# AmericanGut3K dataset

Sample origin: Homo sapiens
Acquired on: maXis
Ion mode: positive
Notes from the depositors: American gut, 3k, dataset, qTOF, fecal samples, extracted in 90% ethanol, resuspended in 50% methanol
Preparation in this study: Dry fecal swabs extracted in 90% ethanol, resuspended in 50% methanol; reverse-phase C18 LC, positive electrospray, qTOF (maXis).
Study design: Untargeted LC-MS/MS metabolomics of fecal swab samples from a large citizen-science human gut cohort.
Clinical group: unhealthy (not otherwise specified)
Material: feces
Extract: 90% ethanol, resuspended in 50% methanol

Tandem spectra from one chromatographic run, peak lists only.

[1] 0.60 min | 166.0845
# Product m/z, rel. int.
84.959, 23
85.943, 7
105.035, 8
105.960, 4
120.078, 100
125.985, 9
135.021, 10
138.051, 4
143.018, 5
143.994, 10
149.061, 4
162.002, 7
166.086, 41

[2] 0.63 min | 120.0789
# Product m/z, rel. int.
93.069, 6
96.990, 4
103.050, 6
116.970, 6
118.084, 6
120.079, 100

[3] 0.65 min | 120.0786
# Product m/z, rel. int.
78.926, 3
96.994, 15
99.874, 3
120.080, 100

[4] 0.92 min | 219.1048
# Product m/z, rel. int.
90.051, 7
124.074, 7
132.958, 11
137.133, 7
143.988, 9
158.975, 7
160.093, 7
163.033, 12
172.129, 7
177.003, 7
181.010, 10
183.016, 8
183.101, 13
184.094, 8
184.988, 8
194.944, 8
204.109, 8
217.102, 100
217.258, 6
219.107, 70

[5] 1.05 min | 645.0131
# Product m/z, rel. int.
90.976, 88
140.059, 49
240.055, 90
264.972, 56
271.045, 44
315.039, 46
337.033, 51
401.998, 61
483.196, 59
526.007, 66
534.820, 54
548.004, 63
553.953, 83
569.764, 56
617.196, 41
641.629, 93
645.012, 100

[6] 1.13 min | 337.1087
# Product m/z, rel. int.
193.997, 18
226.954, 8
256.887, 11
261.114, 8
266.936, 7
281.925, 8
288.876, 5
297.907, 8
307.924, 8
310.958, 7
311.015, 8
312.016, 15
335.155, 7
337.104, 100

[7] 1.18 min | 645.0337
# Product m/z, rel. int.
299.026, 55
331.033, 68
428.877, 74
481.776, 52
499.342, 87
500.884, 58
526.786, 87
526.973, 87
550.831, 74
560.778, 61
565.870, 100
579.786, 55
624.041, 74
645.027, 94

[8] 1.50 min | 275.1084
# Product m/z, rel. int.
160.893, 3
168.920, 4
197.061, 7
219.059, 5
228.954, 4
231.082, 8
235.991, 4
248.016, 5
259.114, 8
273.063, 5
275.109, 100

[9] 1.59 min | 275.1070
# Product m/z, rel. int.
124.989, 4
179.062, 4
179.930, 4
181.037, 3
187.052, 4
197.884, 3
198.964, 3
219.142, 3
228.073, 5
246.020, 2
249.993, 3
250.935, 5
259.124, 2
261.085, 3
264.972, 3
268.944, 3
275.108, 100

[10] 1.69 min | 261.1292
# Product m/z, rel. int.
86.097, 6
132.097, 7
134.941, 6
140.988, 10
143.994, 4
165.003, 6
183.023, 6
198.108, 11
199.880, 6
250.044, 8
250.070, 9
250.943, 5
251.922, 6
261.130, 100

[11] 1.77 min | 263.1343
# Product m/z, rel. int.
166.078, 2
172.994, 2
182.949, 3
221.073, 3
233.147, 5
234.950, 2
238.999, 3
261.128, 100
263.132, 36

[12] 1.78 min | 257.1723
# Product m/z, rel. int.
88.948, 1
89.058, 29
90.061, 1
91.056, 1
108.071, 2
115.109, 1
123.115, 1
133.083, 21
134.089, 1
139.044, 1
151.094, 4
158.924, 1
177.112, 12
180.063, 1
195.120, 5
214.916, 1
232.931, 2
239.146, 100
239.237, 2
240.151, 13
241.155, 6

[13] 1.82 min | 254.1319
# Product m/z, rel. int.
87.041, 7
89.057, 32
91.072, 3
103.037, 29
103.075, 5
107.065, 3
121.083, 23
131.066, 7
133.084, 59
134.999, 2
147.062, 6
151.092, 4
160.949, 3
163.096, 8
177.111, 14
184.086, 2
195.029, 5
195.120, 3
207.119, 10
208.123, 4
218.983, 3
234.953, 2
235.117, 13
239.146, 100
240.928, 3
245.077, 3
246.117, 3
254.133, 3

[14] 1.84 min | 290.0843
# Product m/z, rel. int.
103.005, 44
147.050, 52
154.001, 58
177.042, 54
178.046, 54
179.024, 67
185.096, 52
191.926, 63
221.872, 48
225.064, 40
227.189, 100
231.057, 42
239.027, 40
241.959, 46
252.083, 46
252.932, 46
254.910, 62
260.165, 60
262.988, 40
265.089, 40
271.116, 58
273.092, 33
283.914, 52

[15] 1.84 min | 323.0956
# Product m/z, rel. int.
100.987, 9
145.012, 5
163.025, 4
164.948, 6
198.056, 7
205.033, 10
207.051, 13
208.056, 5
225.064, 11
231.053, 8
233.068, 12
235.217, 12
249.060, 6
251.076, 33
252.106, 7
256.041, 6
274.064, 5
277.096, 100
284.773, 15
292.069, 5
313.929, 7
323.095, 20

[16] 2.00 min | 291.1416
# Product m/z, rel. int.
93.073, 5
140.079, 9
144.101, 7
204.921, 8
220.956, 8
225.092, 10
251.897, 8
259.058, 5
259.112, 65
260.113, 12
265.093, 8
289.082, 6
291.141, 100

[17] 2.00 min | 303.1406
# Product m/z, rel. int.
82.946, 9
105.987, 6
113.060, 7
125.095, 5
155.970, 7
167.120, 8
172.936, 5
178.114, 5
180.007, 5
189.074, 9
193.079, 7
195.075, 5
201.991, 5
216.930, 7
217.099, 5
221.002, 9
225.016, 5
273.098, 5
273.989, 6
274.896, 6
276.998, 9
296.900, 6
298.999, 6
300.681, 5
301.171, 6
303.140, 100

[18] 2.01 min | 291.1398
# Product m/z, rel. int.
131.012, 5
145.022, 5
163.117, 7
166.095, 6
185.187, 7
199.088, 7
201.052, 4
210.990, 6
219.123, 6
223.016, 6
223.102, 8
236.976, 8
259.115, 35
260.118, 6
264.939, 4
274.082, 5
284.967, 5
289.081, 6
291.140, 100

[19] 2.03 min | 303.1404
# Product m/z, rel. int.
133.019, 15
162.971, 6
199.870, 7
200.901, 7
210.891, 7
237.008, 9
261.095, 11
294.920, 5
298.041, 10
303.138, 100

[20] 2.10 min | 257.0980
# Product m/z, rel. int.
89.062, 6
130.001, 2
134.087, 4
140.064, 3
185.028, 2
195.015, 2
207.055, 3
214.014, 4
218.121, 4
219.215, 3
228.913, 3
239.148, 12
248.930, 3
250.937, 4
257.099, 100

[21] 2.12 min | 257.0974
# Product m/z, rel. int.
85.097, 4
105.001, 5
109.026, 3
129.024, 5
137.109, 6
153.023, 4
173.153, 3
196.096, 10
201.041, 4
205.957, 4
235.044, 4
235.071, 6
239.036, 4
239.110, 3
250.949, 6
254.747, 3
257.098, 100

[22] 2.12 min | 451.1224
# Product m/z, rel. int.
116.067, 9
157.901, 10
180.925, 11
197.015, 6
207.059, 9
216.911, 9
218.033, 8
240.032, 9
240.088, 9
274.892, 10
295.997, 6
302.110, 10
308.973, 11
330.223, 9
331.130, 14
341.883, 10
351.955, 10
365.061, 7
382.087, 11
384.128, 8
398.904, 7
404.135, 8
406.079, 11
412.201, 7
412.248, 8
419.960, 13
449.147, 7
451.127, 100

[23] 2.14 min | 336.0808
# Product m/z, rel. int.
115.050, 29
124.122, 41
131.077, 29
135.021, 38
189.043, 26
203.053, 23
207.046, 22
219.827, 30
221.072, 62
232.017, 21
232.930, 29
233.024, 28
237.930, 26
251.077, 69
277.088, 29
291.112, 29
294.072, 34
303.033, 24
310.979, 23
313.198, 35
324.019, 30
324.953, 19
330.939, 38
331.154, 33
334.118, 100
334.360, 28

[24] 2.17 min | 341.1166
# Product m/z, rel. int.
99.983, 8
102.004, 9
103.032, 7
120.984, 9
131.029, 8
147.077, 7
163.080, 5
173.105, 5
189.024, 8
215.967, 9
216.110, 8
238.883, 7
239.090, 10
256.944, 4
269.058, 6
277.092, 9
297.044, 6
297.150, 5
301.118, 9
303.185, 5
307.170, 7
311.062, 6
316.982, 6
326.034, 6
339.104, 5
341.116, 100

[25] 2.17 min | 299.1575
# Product m/z, rel. int.
87.043, 2
89.057, 29
103.035, 6
104.037, 1
107.069, 1
131.069, 2
133.085, 28
151.092, 1
175.093, 1
177.110, 13
191.086, 1
195.118, 2
221.140, 2
239.149, 3
251.153, 1
269.162, 1
283.173, 100
284.179, 7
297.151, 2

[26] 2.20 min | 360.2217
# Product m/z, rel. int.
87.042, 92
108.065, 11
117.010, 10
117.088, 9
131.073, 36
133.083, 12
175.098, 29
201.109, 12
217.075, 9
219.093, 10
219.123, 64
220.135, 16
221.196, 10
252.911, 10
270.968, 12
279.058, 9
296.178, 9
300.000, 9
303.088, 9
307.173, 100
313.069, 10
319.202, 9
323.076, 10
325.187, 38
341.659, 9
342.214, 10
352.771, 13
360.220, 11

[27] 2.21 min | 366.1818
# Product m/z, rel. int.
128.063, 9
181.038, 5
213.051, 5
222.111, 5
238.162, 5
239.996, 5
252.049, 5
277.102, 8
283.172, 5
292.988, 5
307.037, 5
308.091, 7
310.163, 7
319.164, 6
324.943, 5
331.099, 6
336.924, 5
337.051, 6
339.039, 9
341.217, 6
347.112, 5
347.165, 100
348.174, 23
349.061, 5
353.955, 6
359.242, 6
361.979, 6
366.179, 29

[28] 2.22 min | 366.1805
# Product m/z, rel. int.
117.065, 6
124.997, 4
211.023, 4
219.055, 4
234.950, 4
247.860, 5
251.984, 10
257.027, 3
260.947, 4
261.828, 7
262.095, 5
266.853, 5
280.928, 8
321.124, 9
329.191, 5
347.167, 100
348.175, 18
355.023, 4
359.244, 4
363.200, 6
363.745, 6
364.202, 4
366.179, 32

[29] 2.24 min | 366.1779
# Product m/z, rel. int.
75.921, 17
114.014, 19
115.957, 10
181.113, 9
187.024, 23
207.058, 12
211.037, 9
233.109, 17
234.961, 20
241.091, 12
270.055, 16
292.090, 15
293.084, 16
295.085, 13
300.147, 15
302.325, 21
303.004, 14
307.133, 17
319.194, 10
325.998, 15
341.077, 15
345.385, 13
346.765, 10
347.163, 100
348.166, 31
350.866, 23
362.152, 13
366.179, 52

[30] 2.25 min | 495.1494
# Product m/z, rel. int.
133.084, 7
143.045, 6
144.937, 8
186.054, 6
193.037, 5
197.055, 7
224.023, 6
231.083, 5
242.927, 5
265.168, 10
310.884, 7
331.055, 9
332.002, 7
343.234, 8
375.210, 9
376.199, 11
397.026, 6
404.996, 7
406.131, 6
420.516, 7
426.976, 7
431.173, 9
440.358, 7
446.863, 5
475.054, 6
483.512, 6
492.238, 5
495.149, 100

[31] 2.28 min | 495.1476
# Product m/z, rel. int.
85.027, 3
142.934, 3
153.093, 4
178.931, 2
206.947, 3
213.045, 3
219.020, 2
239.084, 2
243.147, 3
272.064, 3
297.203, 3
315.054, 2
327.082, 3
328.383, 3
349.181, 2
355.287, 2
375.193, 10
376.194, 6
378.736, 2
393.211, 2
411.709, 3
417.206, 2
419.278, 2
438.463, 2
465.808, 4
480.024, 3
493.160, 2
495.147, 100

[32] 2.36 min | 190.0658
# Product m/z, rel. int.
126.042, 14
128.982, 6
139.054, 13
140.028, 5
148.055, 14
151.024, 6
155.039, 6
161.065, 38
162.066, 7
163.026, 7
167.970, 5
168.053, 9
179.000, 4
190.067, 100

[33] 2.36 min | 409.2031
# Product m/z, rel. int.
95.045, 2
148.114, 3
163.023, 2
181.034, 4
189.041, 4
200.127, 2
219.916, 2
234.071, 2
277.099, 4
285.100, 2
291.115, 2
307.992, 2
321.141, 2
325.870, 2
339.036, 2
360.996, 3
364.051, 2
365.151, 12
366.141, 2
367.216, 2
385.973, 2
389.177, 3
391.133, 3
391.194, 43
392.155, 2
393.194, 2
407.183, 4
409.204, 100

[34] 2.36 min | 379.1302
# Product m/z, rel. int.
156.070, 2
165.063, 2
172.938, 2
177.039, 3
207.055, 7
218.042, 3
221.156, 2
230.110, 3
233.045, 2
243.941, 3
247.086, 2
251.081, 4
255.063, 2
265.071, 2
275.103, 2
277.094, 4
292.105, 2
302.026, 3
302.176, 2
319.094, 3
319.136, 17
321.121, 5
341.974, 2
355.194, 2
377.141, 100
377.197, 3
377.386, 3
379.133, 60

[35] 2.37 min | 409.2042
# Product m/z, rel. int.
171.114, 2
187.018, 2
202.015, 2
205.002, 2
205.986, 2
207.051, 5
236.026, 2
285.148, 3
295.048, 2
307.038, 2
321.116, 3
324.053, 3
347.166, 2
349.178, 2
355.039, 2
361.179, 2
365.145, 8
366.161, 2
367.894, 3
374.992, 3
387.230, 3
391.190, 22
392.168, 2
392.198, 6
393.189, 3
407.144, 2
407.194, 16
409.203, 100

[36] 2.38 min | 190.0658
# Product m/z, rel. int.
87.044, 7
100.985, 5
126.050, 12
128.987, 10
129.090, 6
134.061, 5
139.053, 7
147.041, 11
161.065, 12
163.906, 6
165.979, 4
167.036, 7
168.053, 9
169.011, 5
181.029, 5
190.066, 100

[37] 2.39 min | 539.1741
# Product m/z, rel. int.
91.052, 3
98.982, 3
124.997, 4
158.092, 3
159.116, 3
169.100, 4
183.012, 3
232.988, 4
262.929, 3
307.000, 4
367.003, 4
375.199, 4
381.014, 3
383.023, 5
397.087, 4
399.046, 6
419.232, 15
427.144, 3
437.238, 8
438.230, 3
438.974, 3
459.216, 3
492.778, 3
494.333, 4
503.515, 3
529.540, 3
537.195, 7
539.172, 100

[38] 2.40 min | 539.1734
# Product m/z, rel. int.
123.961, 3
186.985, 4
188.977, 3
213.121, 3
239.084, 4
266.112, 2
273.965, 3
326.062, 3
367.205, 3
372.019, 3
375.179, 2
379.945, 3
393.203, 4
397.017, 3
419.222, 13
420.229, 9
433.372, 3
437.242, 6
439.234, 12
460.660, 2
477.084, 2
492.344, 3
516.422, 4
522.191, 3
526.286, 3
537.144, 3
537.218, 4
539.175, 100

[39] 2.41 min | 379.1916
# Product m/z, rel. int.
99.985, 6
125.131, 5
142.051, 9
154.980, 6
174.938, 5
185.046, 8
196.127, 8
196.973, 5
236.993, 9
245.047, 9
261.128, 7
284.991, 6
286.958, 5
295.193, 6
319.138, 13
330.968, 10
345.163, 9
347.163, 6
348.122, 10
361.193, 9
367.094, 9
373.050, 6
376.025, 6
377.051, 6
377.146, 47
379.192, 100

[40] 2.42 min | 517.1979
# Product m/z, rel. int.
105.066, 9
187.073, 7
187.092, 6
209.036, 10
229.879, 7
233.116, 6
254.074, 14
292.982, 6
293.112, 7
297.092, 7
299.000, 8
335.290, 9
341.971, 5
357.167, 6
360.970, 8
395.119, 10
407.004, 12
416.491, 8
437.156, 6
437.233, 100
438.234, 31
439.242, 7
443.072, 7
464.974, 10
469.143, 6
475.069, 10
496.078, 8
515.230, 12

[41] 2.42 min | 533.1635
# Product m/z, rel. int.
83.019, 4
87.041, 4
129.067, 5
207.046, 5
236.083, 5
249.139, 4
251.080, 5
255.042, 5
266.965, 5
273.103, 5
334.995, 4
340.047, 5
365.151, 7
368.120, 5
401.022, 6
409.697, 4
424.750, 6
436.702, 5
437.235, 100
438.239, 31
439.250, 12
451.191, 5
453.199, 8
470.059, 5
472.035, 5
472.237, 5
505.079, 4
533.166, 25

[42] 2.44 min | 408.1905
# Product m/z, rel. int.
113.963, 4
154.185, 4
182.184, 2
207.001, 3
207.049, 4
207.092, 3
207.125, 4
213.960, 4
215.082, 3
221.073, 3
231.091, 6
232.087, 3
248.906, 3
259.089, 3
303.982, 3
305.163, 7
319.154, 6
320.121, 3
321.204, 3
354.993, 3
360.965, 6
363.169, 10
392.164, 3
392.208, 4
397.039, 4
402.063, 3
406.499, 3
408.190, 100

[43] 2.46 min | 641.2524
# Product m/z, rel. int.
89.058, 18
133.084, 14
134.083, 1
156.010, 7
177.112, 9
178.114, 1
201.094, 1
221.134, 3
239.149, 2
265.161, 2
271.031, 9
272.032, 2
273.030, 1
327.201, 2
371.227, 100
372.228, 14
373.235, 2

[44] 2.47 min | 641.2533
# Product m/z, rel. int.
87.042, 1
89.058, 12
133.084, 16
134.089, 2
156.010, 7
177.111, 11
221.141, 2
222.125, 1
250.149, 1
265.164, 2
271.031, 13
283.175, 4
371.144, 1
371.227, 100
372.129, 1
372.182, 2
372.231, 19
373.230, 2
435.076, 1
473.532, 1
477.092, 1
507.104, 1
518.006, 1

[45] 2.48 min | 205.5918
# Product m/z, rel. int.
100.989, 5
109.048, 7
115.005, 5
126.041, 14
135.052, 7
139.049, 15
141.974, 5
145.015, 11
148.055, 4
150.026, 5
153.064, 5
153.972, 5
161.063, 100
163.026, 20
174.069, 8
181.034, 13
182.006, 4
183.076, 93
184.078, 5
185.026, 6
187.031, 5
189.040, 25
189.985, 6
191.013, 6
195.016, 5
196.089, 4
202.033, 5
203.063, 5

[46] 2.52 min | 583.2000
# Product m/z, rel. int.
135.001, 7
144.079, 6
156.012, 9
172.027, 5
197.061, 5
219.097, 5
227.095, 7
233.187, 6
241.086, 8
273.109, 5
283.110, 6
311.923, 4
313.074, 5
341.094, 5
373.062, 5
391.196, 5
398.975, 5
433.190, 5
463.251, 15
471.736, 6
479.156, 5
483.263, 8
502.854, 5
515.623, 5
524.524, 4
533.518, 9
567.275, 8
583.201, 100

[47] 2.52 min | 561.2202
# Product m/z, rel. int.
124.020, 9
129.069, 11
191.058, 10
207.052, 10
209.016, 9
220.877, 11
235.061, 9
238.155, 9
241.080, 9
271.197, 9
278.901, 9
293.016, 30
295.151, 10
301.112, 11
312.842, 17
323.154, 11
331.916, 9
363.013, 9
418.819, 10
444.100, 9
474.187, 10
476.317, 9
481.260, 100
482.262, 25
485.153, 11
501.011, 9
534.259, 10
551.974, 9

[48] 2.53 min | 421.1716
# Product m/z, rel. int.
81.068, 4
87.042, 6
133.089, 5
134.090, 5
170.954, 2
188.168, 3
189.124, 3
217.966, 3
251.076, 3
259.120, 2
285.074, 3
304.034, 3
321.123, 5
323.734, 3
328.230, 4
346.104, 3
355.018, 3
359.935, 3
363.162, 12
368.014, 3
369.194, 3
371.240, 2
376.996, 3
391.194, 4
398.152, 3
414.716, 4
419.179, 5
421.167, 100

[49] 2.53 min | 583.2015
# Product m/z, rel. int.
109.005, 10
116.055, 8
142.939, 11
153.030, 8
163.149, 11
199.976, 16
205.040, 9
207.068, 8
251.066, 12
277.069, 9
284.164, 9
291.936, 8
352.976, 12
356.878, 9
365.149, 12
367.178, 8
369.234, 9
386.013, 11
405.388, 8
407.146, 12
463.245, 8
496.591, 8
512.867, 11
517.004, 8
523.271, 12
545.157, 10
567.265, 13
583.202, 100

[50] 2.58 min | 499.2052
# Product m/z, rel. int.
145.016, 5
163.024, 5
181.037, 3
189.035, 4
207.052, 11
225.064, 3
228.023, 4
231.054, 4
233.068, 7
234.066, 7
251.076, 7
277.093, 9
295.102, 3
326.390, 3
336.923, 3
365.021, 3
365.150, 5
366.150, 3
409.178, 14
418.938, 4
437.232, 5
446.407, 3
453.200, 100
454.199, 17
455.202, 3
479.244, 19
480.253, 4
497.253, 61

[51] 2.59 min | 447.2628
# Product m/z, rel. int.
87.041, 7
89.058, 29
103.037, 41
131.068, 8
133.084, 21
134.087, 2
147.064, 11
163.093, 2
175.094, 6
177.109, 13
191.091, 6
207.123, 3
209.133, 2
221.136, 7
235.116, 11
265.162, 2
279.142, 5
323.168, 4
341.179, 2
383.223, 4
385.215, 2
393.206, 12
411.224, 12
412.229, 3
429.233, 100
430.234, 25
431.238, 6
447.265, 12
